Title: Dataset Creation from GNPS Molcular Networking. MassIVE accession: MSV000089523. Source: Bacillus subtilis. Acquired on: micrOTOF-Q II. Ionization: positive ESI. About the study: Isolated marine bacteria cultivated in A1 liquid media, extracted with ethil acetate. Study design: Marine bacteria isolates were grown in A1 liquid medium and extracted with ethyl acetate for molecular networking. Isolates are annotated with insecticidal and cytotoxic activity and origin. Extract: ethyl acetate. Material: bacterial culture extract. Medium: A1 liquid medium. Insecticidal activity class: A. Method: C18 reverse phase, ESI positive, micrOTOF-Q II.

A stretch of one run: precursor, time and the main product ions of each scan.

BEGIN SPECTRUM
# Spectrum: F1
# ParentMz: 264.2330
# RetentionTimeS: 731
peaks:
  '91.045': 2
  '93.065': 2
  '94.059': 2
  '97.004': 2
  '99.020': 3
  '100.106': 3
  '103.052': 2
  '105.073': 5
  '106.028': 2
  '106.090': 2
  '107.076': 4
  '108.074': 2
  '112.103': 5
  '113.057': 4
  '115.047': 3
  '116.059': 2
  '117.063': 2
  '119.076': 2
  '121.088': 3
  '123.116': 20
  '124.062': 2
  '135.084': 2
  '138.094': 2
  '147.115': 2
  '148.114': 2
  '153.961': 2
  '218.197': 3
  '264.230': 100
END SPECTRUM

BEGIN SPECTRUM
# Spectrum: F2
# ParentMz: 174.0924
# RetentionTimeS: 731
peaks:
  '100.020': 35
  '102.111': 4
  '105.068': 41
  '117.059': 15
  '119.053': 28
  '126.028': 35
  '129.042': 100
  '130.152': 45
  '132.099': 44
  '146.058': 31
END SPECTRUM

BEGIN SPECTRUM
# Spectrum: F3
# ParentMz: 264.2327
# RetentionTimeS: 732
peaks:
  '91.050': 63
  '102.042': 17
  '102.089': 19
  '103.051': 23
  '104.042': 22
  '105.067': 84
  '106.059': 18
  '107.085': 21
  '112.138': 19
  '113.029': 21
  '113.105': 28
  '117.051': 35
  '119.084': 29
  '121.065': 19
  '123.055': 29
  '123.118': 100
  '124.125': 20
  '127.035': 18
  '128.035': 22
  '129.042': 25
  '136.105': 21
  '138.064': 21
  '147.056': 22
  '149.064': 19
  '164.074': 18
  '190.149': 18
  '247.238': 23
  '262.093': 21
END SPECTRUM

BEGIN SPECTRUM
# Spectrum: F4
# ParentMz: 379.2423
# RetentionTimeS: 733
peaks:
  '107.076': 2
  '116.053': 1
  '121.067': 1
  '124.082': 2
  '125.064': 1
  '225.134': 1
  '269.937': 1
  '281.989': 1
  '283.213': 1
  '288.168': 2
  '291.131': 1
  '303.095': 2
  '309.187': 1
  '317.208': 2
  '319.294': 1
  '333.210': 2
  '334.077': 1
  '338.155': 1
  '341.205': 2
  '343.186': 3
  '344.195': 1
  '350.134': 2
  '360.137': 3
  '361.201': 1
  '362.072': 2
  '367.153': 1
  '377.242': 14
  '379.243': 100
END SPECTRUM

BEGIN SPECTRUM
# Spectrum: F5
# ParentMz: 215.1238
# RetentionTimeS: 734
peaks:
  '93.060': 31
  '94.876': 8
  '95.054': 8
  '102.038': 29
  '103.047': 57
  '104.055': 15
  '105.044': 11
  '106.037': 21
  '107.047': 32
  '109.066': 27
  '110.117': 26
  '115.049': 55
  '116.068': 5
  '121.069': 100
  '126.102': 20
  '128.049': 27
  '130.080': 33
  '130.165': 8
  '131.046': 14
  '133.042': 22
  '136.972': 10
  '144.079': 19
  '155.067': 18
  '157.061': 16
  '199.101': 17
END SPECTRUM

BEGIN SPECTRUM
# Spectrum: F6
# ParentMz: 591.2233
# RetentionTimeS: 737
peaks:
  '95.011': 6
  '130.086': 5
  '295.117': 14
  '296.130': 4
  '338.128': 28
  '339.130': 8
  '349.117': 10
  '350.122': 4
  '376.109': 6
  '444.131': 100
  '445.136': 32
  '446.134': 7
  '465.188': 3
  '467.207': 14
  '468.205': 4
  '591.225': 7
END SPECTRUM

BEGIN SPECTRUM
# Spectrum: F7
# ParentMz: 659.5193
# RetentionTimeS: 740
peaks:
  '105.072': 4
  '107.085': 7
  '109.099': 58
  '110.103': 7
  '119.083': 7
  '125.095': 4
  '137.092': 4
  '139.109': 4
  '172.133': 12
  '173.120': 6
  '276.235': 9
  '277.216': 28
  '278.219': 3
  '294.241': 100
  '295.243': 25
  '312.250': 16
  '330.197': 3
  '352.244': 7
END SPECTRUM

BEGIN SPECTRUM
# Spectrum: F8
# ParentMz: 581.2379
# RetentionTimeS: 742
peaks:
  '123.104': 43
  '264.092': 40
  '278.083': 40
  '283.114': 77
  '287.099': 46
  '296.085': 46
  '300.134': 38
  '311.113': 66
  '314.097': 46
  '319.166': 68
  '324.115': 57
  '334.101': 46
  '342.219': 44
  '351.146': 64
  '352.220': 50
  '353.100': 49
  '374.138': 59
  '381.150': 46
  '420.133': 93
  '421.237': 39
  '452.161': 95
  '462.145': 40
  '534.181': 46
  '547.189': 58
  '549.195': 100
  '558.246': 41
  '563.328': 50
  '565.219': 49
END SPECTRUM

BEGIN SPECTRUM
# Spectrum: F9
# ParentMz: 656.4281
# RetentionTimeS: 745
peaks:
  '109.100': 4
  '276.236': 4
  '277.209': 6
  '294.242': 9
  '310.100': 4
  '312.217': 3
  '326.154': 3
  '327.202': 6
  '328.132': 4
  '338.123': 4
  '340.109': 4
  '345.253': 6
  '348.088': 4
  '352.237': 9
  '353.251': 4
  '355.095': 3
  '363.233': 3
  '406.135': 3
  '489.394': 3
  '490.361': 3
  '497.337': 3
  '507.380': 3
  '602.359': 3
  '604.389': 3
  '622.422': 4
  '623.409': 3
  '654.366': 6
  '656.427': 100
END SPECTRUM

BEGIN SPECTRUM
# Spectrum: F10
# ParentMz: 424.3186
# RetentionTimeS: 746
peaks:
  '100.069': 4
  '105.067': 8
  '107.084': 3
  '121.089': 7
  '133.079': 4
  '134.095': 9
  '257.152': 3
  '292.174': 9
  '302.138': 6
  '303.151': 5
  '308.116': 5
  '309.172': 3
  '339.236': 4
  '351.229': 14
  '352.244': 8
  '354.249': 4
  '355.247': 5
  '368.271': 3
  '369.239': 21
  '370.253': 11
  '387.253': 12
  '388.250': 6
  '390.263': 3
  '405.260': 11
  '406.310': 16
  '407.321': 3
  '422.278': 6
  '424.315': 100
END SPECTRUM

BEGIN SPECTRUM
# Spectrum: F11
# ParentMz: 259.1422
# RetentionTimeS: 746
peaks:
  '91.041': 12
  '94.036': 20
  '96.038': 7
  '103.049': 34
  '104.059': 12
  '105.061': 20
  '106.062': 19
  '107.059': 8
  '111.002': 14
  '114.110': 13
  '116.051': 11
  '116.944': 8
  '118.055': 12
  '120.042': 15
  '121.074': 38
  '122.079': 86
  '123.085': 46
  '130.067': 9
  '131.047': 40
  '135.087': 15
  '137.055': 24
  '138.059': 15
  '140.066': 8
  '145.072': 16
  '149.081': 10
  '158.162': 15
  '257.135': 10
  '259.144': 100
END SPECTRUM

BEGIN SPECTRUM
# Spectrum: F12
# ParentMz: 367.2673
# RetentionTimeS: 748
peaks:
  '96.031': 31
  '101.075': 31
  '105.069': 100
  '113.055': 32
  '121.076': 35
  '124.069': 34
  '135.092': 33
  '147.100': 31
  '148.039': 31
  '247.839': 30
  '281.091': 37
  '291.118': 32
  '308.138': 31
  '315.187': 45
  '316.088': 35
  '318.107': 34
  '323.140': 30
  '324.138': 51
  '329.280': 34
  '333.212': 58
  '334.187': 33
  '348.215': 31
  '349.220': 58
  '350.137': 58
  '350.260': 87
  '351.127': 33
  '351.294': 58
  '365.180': 66
END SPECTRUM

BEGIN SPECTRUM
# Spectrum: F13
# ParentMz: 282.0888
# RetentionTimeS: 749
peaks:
  '91.053': 46
  '94.021': 28
  '103.058': 38
  '105.033': 49
  '108.079': 22
  '115.047': 41
  '117.063': 16
  '117.969': 18
  '118.074': 21
  '119.075': 23
  '130.066': 100
  '133.049': 19
  '136.942': 17
  '142.072': 24
  '147.061': 21
  '153.057': 18
  '180.132': 25
  '202.162': 29
  '249.180': 21
  '250.071': 32
  '253.089': 26
  '262.129': 19
  '263.186': 19
  '264.165': 25
  '266.029': 27
  '268.077': 37
  '268.166': 19
  '280.061': 51
END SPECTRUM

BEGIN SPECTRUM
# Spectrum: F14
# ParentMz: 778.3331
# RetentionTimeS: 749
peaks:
  '281.068': 11
  '285.116': 20
  '312.140': 19
  '313.131': 21
  '324.107': 15
  '338.116': 13
  '350.137': 17
  '351.139': 28
  '353.341': 11
  '356.119': 19
  '379.240': 26
  '381.244': 11
  '390.194': 11
  '391.152': 23
  '394.285': 19
  '411.321': 12
  '424.167': 11
  '449.216': 21
  '451.242': 11
  '452.215': 16
  '453.186': 17
  '467.182': 26
  '468.201': 17
  '479.215': 100
  '480.206': 78
  '569.319': 12
  '570.252': 13
  '749.277': 13
END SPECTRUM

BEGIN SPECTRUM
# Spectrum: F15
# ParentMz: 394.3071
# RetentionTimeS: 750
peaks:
  '98.094': 10
  '99.094': 1
  '109.097': 1
  '117.067': 1
  '378.287': 1
  '392.281': 1
  '394.309': 100
END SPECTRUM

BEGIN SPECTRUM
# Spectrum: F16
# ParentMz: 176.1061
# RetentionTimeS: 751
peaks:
  '89.031': 33
  '91.047': 100
  '98.058': 33
  '104.045': 10
  '106.070': 35
  '109.107': 22
  '114.965': 7
  '115.053': 42
  '115.955': 8
  '116.050': 33
  '120.071': 30
  '129.062': 26
  '131.073': 48
  '132.121': 13
  '133.049': 30
  '141.093': 30
  '160.073': 25
END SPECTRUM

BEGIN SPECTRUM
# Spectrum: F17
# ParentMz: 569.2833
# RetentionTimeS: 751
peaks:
  '269.109': 3
  '295.121': 11
  '296.127': 5
  '297.106': 3
  '306.100': 3
  '312.104': 4
  '322.127': 8
  '323.126': 6
  '324.102': 5
  '336.094': 3
  '338.116': 6
  '350.127': 100
  '351.135': 20
  '352.132': 5
  '479.210': 15
  '480.215': 8
  '483.185': 3
  '551.249': 4
  '552.226': 4
  '567.388': 3
END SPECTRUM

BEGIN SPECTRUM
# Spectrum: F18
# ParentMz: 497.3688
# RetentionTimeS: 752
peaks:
  '88.070': 1
  '96.045': 1
  '98.094': 10
  '266.096': 2
  '275.151': 1
  '279.295': 1
  '281.096': 1
  '322.131': 1
  '336.120': 3
  '344.154': 1
  '350.139': 2
  '363.183': 2
  '366.167': 2
  '379.152': 1
  '380.323': 3
  '382.085': 2
  '398.339': 16
  '399.330': 2
  '435.389': 1
  '449.729': 1
  '464.223': 1
  '478.217': 1
  '479.157': 1
  '481.328': 2
  '494.170': 2
  '495.172': 5
  '495.337': 2
  '497.369': 100
END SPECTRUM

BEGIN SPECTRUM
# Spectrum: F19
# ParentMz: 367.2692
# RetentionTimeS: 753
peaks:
  '96.041': 39
  '97.070': 38
  '118.051': 39
  '119.076': 35
  '124.077': 44
  '130.062': 58
  '147.134': 36
  '191.139': 39
  '253.997': 38
  '272.144': 33
  '275.120': 39
  '279.121': 39
  '284.188': 35
  '293.206': 36
  '302.242': 37
  '303.142': 39
  '305.211': 52
  '308.110': 66
  '309.095': 86
  '310.087': 48
  '322.132': 40
  '322.204': 36
  '326.096': 39
  '333.225': 99
  '334.154': 35
  '349.212': 35
  '350.132': 37
  '365.158': 100
END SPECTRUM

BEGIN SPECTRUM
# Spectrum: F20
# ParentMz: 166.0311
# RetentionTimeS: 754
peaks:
  '91.049': 18
  '95.996': 12
  '103.039': 16
  '104.057': 21
  '104.978': 3
  '105.067': 100
  '107.067': 19
  '114.035': 19
  '121.004': 24
  '122.061': 16
  '137.103': 20
  '138.092': 6
  '148.028': 17
  '166.029': 17
END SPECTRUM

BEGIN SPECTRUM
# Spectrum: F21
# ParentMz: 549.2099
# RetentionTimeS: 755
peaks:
  '130.082': 29
  '131.052': 7
  '271.099': 9
  '271.205': 7
  '286.099': 8
  '295.120': 11
  '300.121': 16
  '302.127': 8
  '310.102': 7
  '321.143': 13
  '337.113': 13
  '340.101': 13
  '351.147': 8
  '353.254': 10
  '366.131': 11
  '374.116': 9
  '376.163': 7
  '377.149': 8
  '394.112': 9
  '420.137': 100
  '421.138': 27
  '422.147': 26
  '423.156': 11
  '530.356': 8
  '546.220': 15
  '546.412': 42
  '547.237': 15
  '547.413': 51
END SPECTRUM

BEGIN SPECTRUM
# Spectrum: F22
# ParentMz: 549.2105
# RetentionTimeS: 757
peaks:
  '88.073': 6
  '130.087': 23
  '269.099': 8
  '301.207': 4
  '317.149': 4
  '319.125': 5
  '331.117': 4
  '334.112': 4
  '337.111': 14
  '340.098': 4
  '347.132': 4
  '348.108': 6
  '350.113': 6
  '352.097': 5
  '374.123': 4
  '376.159': 6
  '381.203': 5
  '396.143': 4
  '402.142': 5
  '420.132': 100
  '421.135': 18
  '422.151': 26
  '423.162': 8
  '430.137': 5
  '546.240': 4
  '546.398': 15
  '547.236': 12
  '547.400': 11
END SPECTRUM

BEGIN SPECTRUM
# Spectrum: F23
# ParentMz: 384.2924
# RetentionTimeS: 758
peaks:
  '95.082': 10
  '96.042': 11
  '103.051': 6
  '112.068': 8
  '115.070': 12
  '117.087': 88
  '118.086': 6
  '128.046': 6
  '144.047': 8
  '253.254': 5
  '266.986': 5
  '272.113': 6
  '282.149': 5
  '286.151': 6
  '295.118': 5
  '307.159': 5
  '309.228': 7
  '311.217': 5
  '336.114': 7
  '341.107': 8
  '352.202': 8
  '367.128': 6
  '367.270': 100
  '368.264': 34
  '369.250': 12
  '382.176': 16
  '382.302': 26
  '382.420': 6
END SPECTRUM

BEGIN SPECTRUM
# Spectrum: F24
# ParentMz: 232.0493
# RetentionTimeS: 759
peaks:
  '89.044': 13
  '91.046': 16
  '101.034': 16
  '102.046': 58
  '104.036': 12
  '106.063': 9
  '107.057': 14
  '109.064': 9
  '110.058': 15
  '115.053': 30
  '116.049': 32
  '117.054': 21
  '117.991': 11
  '118.063': 8
  '120.040': 8
  '121.001': 10
  '128.044': 100
  '129.050': 66
  '133.031': 9
  '134.042': 10
  '141.054': 8
  '144.018': 8
  '149.136': 8
  '150.016': 8
  '156.971': 9
  '170.019': 8
  '172.020': 30
  '217.013': 9
END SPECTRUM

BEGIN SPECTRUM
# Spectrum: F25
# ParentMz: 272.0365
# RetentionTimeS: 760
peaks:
  '93.046': 13
  '98.879': 8
  '102.018': 5
  '103.053': 15
  '105.065': 20
  '106.066': 35
  '107.071': 8
  '109.059': 13
  '111.003': 13
  '116.042': 11
  '119.153': 3
  '127.103': 9
  '137.115': 18
  '145.098': 11
  '153.116': 13
  '155.035': 5
  '201.154': 7
  '256.147': 13
  '257.316': 8
  '259.046': 5
  '270.109': 17
  '270.214': 12
  '272.035': 100
END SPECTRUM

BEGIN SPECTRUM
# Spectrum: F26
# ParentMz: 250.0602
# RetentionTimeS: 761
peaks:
  '89.033': 5
  '90.041': 3
  '102.042': 17
  '104.049': 5
  '107.049': 6
  '111.983': 7
  '116.050': 25
  '117.056': 8
  '118.041': 11
  '121.007': 9
  '127.042': 10
  '128.048': 100
  '129.052': 51
  '129.998': 5
  '130.055': 6
  '134.018': 9
  '140.047': 5
  '145.011': 12
  '146.054': 15
  '148.020': 4
  '172.023': 37
  '173.029': 19
  '232.049': 11
END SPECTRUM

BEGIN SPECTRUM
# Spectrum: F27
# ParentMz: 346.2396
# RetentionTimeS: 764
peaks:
  '91.048': 2
  '92.052': 1
  '107.078': 1
  '109.101': 2
  '110.057': 20
  '111.056': 1
  '117.062': 1
  '119.087': 1
  '121.099': 1
  '123.120': 1
  '125.087': 1
  '145.097': 1
  '253.806': 1
  '258.136': 1
  '269.103': 1
  '276.215': 1
  '289.061': 1
  '293.188': 1
  '301.145': 1
  '314.097': 1
  '315.128': 1
  '317.085': 1
  '326.132': 2
  '329.129': 2
  '331.164': 2
  '344.098': 2
  '344.182': 1
  '346.237': 100
END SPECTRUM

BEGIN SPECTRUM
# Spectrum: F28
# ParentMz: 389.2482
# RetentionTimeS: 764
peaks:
  '105.063': 3
  '107.089': 2
  '109.075': 1
  '112.073': 1
  '119.081': 3
  '121.115': 1
  '133.099': 1
  '235.003': 1
  '259.837': 1
  '267.118': 1
  '317.208': 1
  '319.233': 4
  '320.243': 1
  '335.230': 1
  '336.230': 1
  '337.245': 2
  '353.250': 2
  '355.258': 5
  '359.131': 1
  '371.253': 2
  '372.260': 1
  '373.263': 2
  '374.165': 1
  '378.110': 1
  '387.191': 1
  '387.257': 1
  '387.711': 1
  '389.248': 100
END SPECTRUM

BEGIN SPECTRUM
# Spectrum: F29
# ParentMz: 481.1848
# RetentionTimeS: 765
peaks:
  '88.074': 11
  '130.085': 100
  '131.091': 6
  '282.103': 9
  '283.107': 3
  '310.097': 41
  '311.088': 5
  '313.118': 3
  '324.103': 4
  '350.116': 3
  '352.098': 4
  '391.139': 3
  '424.118': 4
  '478.272': 7
  '479.312': 6
END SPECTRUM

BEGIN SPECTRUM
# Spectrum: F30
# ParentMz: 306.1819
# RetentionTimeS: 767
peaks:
  '91.044': 39
  '95.064': 19
  '97.060': 43
  '98.062': 20
  '106.063': 39
  '107.068': 26
  '109.071': 54
  '117.060': 39
  '120.077': 22
  '122.063': 18
  '123.083': 21
  '125.055': 22
  '126.058': 21
  '137.103': 18
  '141.070': 19
  '145.076': 20
  '148.073': 21
  '151.094': 18
  '165.090': 21
  '260.171': 98
  '261.166': 55
  '273.060': 25
  '287.126': 34
  '288.176': 100
  '289.183': 52
  '290.202': 27
  '291.105': 18
  '304.132': 36
END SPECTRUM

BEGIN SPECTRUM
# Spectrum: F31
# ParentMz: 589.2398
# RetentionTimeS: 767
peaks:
  '105.065': 7
  '107.056': 7
  '130.083': 25
  '269.109': 6
  '278.141': 22
  '293.098': 6
  '295.117': 41
  '296.117': 15
  '313.129': 6
  '324.107': 6
  '336.116': 24
  '337.093': 11
  '338.125': 100
  '339.124': 14
  '349.118': 20
  '350.125': 20
  '394.158': 19
  '414.164': 7
  '420.136': 6
  '442.143': 32
  '443.163': 10
  '444.128': 60
  '445.140': 32
  '460.156': 32
  '461.158': 8
  '467.209': 53
  '468.203': 29
  '589.237': 26
END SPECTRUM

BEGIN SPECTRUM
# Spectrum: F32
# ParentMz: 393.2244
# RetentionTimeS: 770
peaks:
  '96.075': 2
  '98.093': 43
  '99.095': 2
  '105.069': 4
  '107.085': 2
  '109.098': 2
  '126.128': 2
  '147.108': 1
  '331.216': 4
  '366.266': 1
  '378.283': 2
  '379.285': 2
  '380.294': 4
  '381.299': 3
  '391.214': 3
  '393.223': 100
END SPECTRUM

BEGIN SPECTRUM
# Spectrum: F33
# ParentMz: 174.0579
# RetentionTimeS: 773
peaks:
  '98.060': 30
  '101.039': 28
  '103.049': 39
  '103.120': 7
  '105.067': 100
  '114.023': 36
  '128.049': 45
  '130.045': 62
  '146.059': 40
END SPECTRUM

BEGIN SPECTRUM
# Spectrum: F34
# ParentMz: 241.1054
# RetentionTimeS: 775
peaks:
  '77.041': 4
  '93.067': 4
  '94.061': 4
  '96.065': 5
  '101.033': 4
  '103.047': 4
  '105.068': 3
  '109.058': 4
  '109.120': 3
  '115.055': 42
  '116.056': 8
  '117.061': 4
  '125.097': 5
  '128.063': 3
  '134.057': 4
  '140.049': 100
  '141.048': 20
  '142.056': 3
  '167.061': 27
  '168.065': 7
  '169.075': 11
  '170.065': 4
  '178.069': 3
  '181.072': 12
  '193.079': 4
  '206.072': 4
  '223.123': 4
  '224.159': 4
END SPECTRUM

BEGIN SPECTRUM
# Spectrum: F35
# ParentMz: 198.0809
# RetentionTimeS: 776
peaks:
  '96.045': 21
  '109.068': 43
  '111.974': 10
  '112.034': 100
  '113.044': 66
  '123.010': 19
  '127.018': 37
  '127.153': 5
  '132.038': 29
  '141.040': 33
END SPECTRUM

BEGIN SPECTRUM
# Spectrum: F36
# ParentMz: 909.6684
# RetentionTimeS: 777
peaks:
  '398.340': 69
  '399.343': 100
  '400.346': 46
  '401.354': 6
END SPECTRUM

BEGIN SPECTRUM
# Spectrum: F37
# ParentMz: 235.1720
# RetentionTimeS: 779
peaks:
  '90.040': 31
  '91.048': 97
  '93.085': 20
  '95.078': 23
  '104.047': 26
  '105.067': 59
  '106.085': 12
  '106.999': 4
  '107.081': 100
  '110.050': 4
  '111.091': 22
  '115.051': 15
  '120.050': 21
  '130.061': 17
  '135.090': 43
  '137.083': 19
  '143.076': 26
  '156.132': 23
END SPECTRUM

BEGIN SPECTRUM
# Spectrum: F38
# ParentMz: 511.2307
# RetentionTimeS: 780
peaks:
  '295.117': 12
  '322.121': 11
  '323.119': 3
  '350.127': 100
  '351.130': 19
  '352.127': 3
END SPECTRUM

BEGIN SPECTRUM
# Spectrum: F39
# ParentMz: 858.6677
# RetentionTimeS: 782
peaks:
  '350.134': 4
  '398.340': 100
  '399.342': 37
  '400.347': 12
END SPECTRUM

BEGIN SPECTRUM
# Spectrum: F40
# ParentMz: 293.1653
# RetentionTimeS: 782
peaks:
  '91.043': 18
  '94.011': 18
  '95.051': 19
  '98.996': 20
  '103.033': 17
  '105.068': 37
  '107.093': 17
  '108.103': 13
  '115.070': 19
  '119.088': 13
  '158.071': 15
  '249.115': 17
  '252.077': 11
  '257.189': 11
  '266.075': 16
  '277.170': 12
  '280.078': 22
  '280.818': 7
  '291.174': 20
  '293.168': 100
END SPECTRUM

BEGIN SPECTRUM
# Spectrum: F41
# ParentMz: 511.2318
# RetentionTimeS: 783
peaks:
  '130.084': 4
  '294.113': 4
  '295.119': 15
  '321.117': 3
  '322.126': 11
  '350.128': 100
  '351.129': 24
  '352.129': 3
END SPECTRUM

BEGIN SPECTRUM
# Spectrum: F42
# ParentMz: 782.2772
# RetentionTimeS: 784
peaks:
  '130.084': 4
  '271.097': 3
  '322.126': 4
  '349.945': 3
  '350.126': 100
  '351.131': 37
  '352.128': 6
  '379.256': 5
  '382.146': 4
  '398.338': 19
  '479.203': 8
  '480.196': 3
  '511.230': 81
  '511.421': 4
  '512.232': 43
  '513.239': 10
END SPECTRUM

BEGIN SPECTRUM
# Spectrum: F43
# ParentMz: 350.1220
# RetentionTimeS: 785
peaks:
  '93.062': 43
  '103.052': 89
  '105.065': 100
  '107.057': 40
  '108.077': 57
  '109.099': 45
  '113.041': 45
  '118.053': 93
  '150.129': 42
  '228.043': 41
  '264.091': 37
  '265.108': 41
  '272.112': 40
  '275.026': 44
  '277.192': 35
  '279.213': 36
  '288.213': 35
  '293.114': 49
  '296.126': 38
  '303.136': 39
  '304.146': 41
  '307.194': 36
  '325.133': 38
  '330.070': 38
  '332.049': 47
  '333.089': 50
  '334.111': 46
  '348.239': 40
END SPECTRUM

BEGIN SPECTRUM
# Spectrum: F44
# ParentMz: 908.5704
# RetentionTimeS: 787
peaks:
  '398.339': 100
  '399.342': 81
  '400.346': 13
END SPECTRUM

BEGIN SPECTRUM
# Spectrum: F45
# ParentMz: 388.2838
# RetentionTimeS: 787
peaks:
  '91.046': 29
  '101.057': 21
  '105.079': 18
  '106.056': 18
  '109.085': 25
  '119.101': 22
  '121.061': 25
  '138.083': 20
  '151.021': 21
  '257.140': 32
  '261.081': 19
  '278.117': 17
  '292.220': 19
  '307.236': 19
  '317.215': 59
  '319.212': 43
  '324.091': 23
  '325.118': 29
  '335.227': 72
  '335.357': 17
  '337.247': 20
  '337.326': 20
  '353.256': 20
  '355.234': 100
  '370.337': 20
  '371.242': 21
  '386.153': 39
  '386.288': 19
END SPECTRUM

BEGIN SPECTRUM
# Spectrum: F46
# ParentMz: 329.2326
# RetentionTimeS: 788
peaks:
  '91.049': 11
  '95.080': 9
  '96.013': 7
  '99.031': 8
  '103.048': 6
  '105.068': 21
  '109.107': 6
  '115.052': 15
  '116.049': 7
  '120.080': 19
  '123.080': 9
  '136.084': 6
  '255.083': 6
  '256.087': 7
  '257.098': 6
  '257.197': 9
  '271.075': 7
  '275.192': 33
  '276.206': 12
  '283.091': 9
  '284.098': 17
  '285.099': 100
  '286.104': 34
  '293.195': 8
  '296.260': 7
  '310.139': 6
  '312.157': 8
  '313.066': 15
END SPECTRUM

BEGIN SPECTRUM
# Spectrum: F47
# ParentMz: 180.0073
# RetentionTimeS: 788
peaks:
  '91.053': 52
  '95.009': 100
  '104.056': 21
  '110.059': 24
  '111.992': 23
  '113.005': 20
  '119.057': 18
  '120.046': 23
  '129.984': 35
  '131.987': 19
END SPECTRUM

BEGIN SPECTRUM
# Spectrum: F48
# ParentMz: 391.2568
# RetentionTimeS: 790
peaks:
  '91.051': 38
  '94.062': 12
  '100.032': 12
  '107.078': 23
  '109.094': 19
  '117.065': 18
  '121.094': 12
  '122.100': 12
  '137.042': 25
  '140.068': 21
  '147.090': 13
  '255.191': 21
  '256.186': 21
  '273.224': 16
  '276.120': 13
  '317.103': 12
  '319.229': 21
  '320.209': 12
  '329.132': 20
  '337.231': 54
  '338.244': 15
  '340.232': 15
  '355.243': 78
  '356.247': 27
  '373.242': 100
  '374.243': 36
  '375.247': 23
  '389.238': 52
END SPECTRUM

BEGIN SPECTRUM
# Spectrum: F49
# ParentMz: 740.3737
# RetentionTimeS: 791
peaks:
  '255.116': 5
  '300.124': 5
  '319.078': 7
  '324.110': 7
  '332.257': 10
  '335.128': 6
  '335.236': 8
  '337.148': 6
  '338.127': 10
  '339.195': 6
  '342.237': 5
  '350.117': 6
  '369.226': 8
  '377.238': 6
  '379.248': 17
  '391.216': 6
  '393.213': 8
  '395.218': 7
  '398.342': 52
  '399.337': 27
  '406.285': 21
  '414.153': 6
  '414.320': 5
  '428.269': 10
  '453.193': 6
  '479.200': 12
  '738.338': 11
  '740.368': 100
END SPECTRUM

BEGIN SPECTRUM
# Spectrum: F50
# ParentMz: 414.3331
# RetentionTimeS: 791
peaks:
  '93.068': 1
  '96.067': 1
  '98.092': 18
  '99.106': 3
  '108.098': 1
  '110.046': 1
  '119.050': 2
  '121.097': 2
  '122.099': 1
  '123.077': 1
  '262.114': 2
  '263.073': 1
  '278.149': 2
  '296.072': 2
  '309.097': 1
  '314.135': 2
  '340.102': 2
  '340.801': 1
  '350.183': 1
  '359.120': 1
  '364.007': 1
  '382.130': 2
  '382.305': 5
  '396.314': 3
  '411.232': 2
  '412.207': 5
  '412.318': 24
  '414.336': 100
END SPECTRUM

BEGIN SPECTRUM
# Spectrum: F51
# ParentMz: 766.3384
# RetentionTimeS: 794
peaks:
  '324.117': 12
  '325.122': 5
  '328.108': 5
  '350.124': 29
  '351.126': 5
  '379.226': 5
  '391.150': 13
  '392.152': 9
  '397.190': 3
  '398.342': 8
  '406.178': 7
  '420.268': 7
  '448.158': 4
  '467.215': 5
  '479.209': 100
  '480.210': 33
  '481.209': 5
  '482.200': 5
  '764.281': 5
END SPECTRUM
